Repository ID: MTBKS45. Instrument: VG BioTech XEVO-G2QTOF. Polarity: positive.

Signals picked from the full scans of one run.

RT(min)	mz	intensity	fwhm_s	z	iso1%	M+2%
0.15	186.957	7.1e2	4	-	-	-
0.71	146.165	2.4e3	2	-	-	-
0.71	312.918	7.1e2	1	-	-	-
0.72	114.987	1.1e3	4	-	-	-
0.72	242.000	7.3e2	4	-	-	-
0.72	223.990	5.1e3	4	-	-	-
0.72	112.006	2.4e3	4	-	-	-
0.73	110.009	1.4e4	4	-	-	-
0.73	128.019	5.5e3	4	-	-	-
0.73	129.020	1.1e3	4	-	-	-
0.73	130.017	1.1e3	3	1	9	-
0.73	143.997	7.9e2	4	-	-	-
0.73	111.010	2.5e3	4	-	-	-
0.73	239.967	1.0e3	3	-	-	-
0.73	153.033	7.4e2	3	-	-	-
0.73	184.961	7.2e2	3	1	15	-
0.73	200.973	4.2e3	3	-	-	-
0.73	151.035	3.9e3	4	-	-	-
0.73	199.943	6.7e2	2	-	-	-
0.73	125.986	2.4e3	4	-	-	-
0.73	202.971	1.7e3	3	-	-	-
0.73	224.991	1.6e3	4	-	-	-
0.73	201.975	1.4e3	3	-	-	-
0.74	182.963	2.1e3	3	-	-	-
0.74	183.964	7.4e2	3	-	-	-
0.74	198.941	2.8e3	3	-	-	-
0.74	225.988	1.7e3	4	-	-	-
0.74	216.951	1.4e3	4	-	-	-
0.74	114.102	3.8e3	2	-	-	-
0.74	312.923	7.6e2	1	-	-	-
0.75	131.129	5.0e3	7	1	11	-
0.75	132.998	1.0e3	4	-	-	-
0.75	152.037	9.6e2	4	-	-	-
0.75	214.917	7.9e2	3	-	-	-
0.78	336.843	1.8e3	1	-	-	-
0.78	320.866	4.5e3	2	1	19	39
0.78	404.828	8.0e2	2	-	-	-
0.78	490.786	6.9e2	2	-	-	-
0.78	236.905	1.1e3	1	-	-	-
0.79	209.008	7.1e2	1	-	-	-
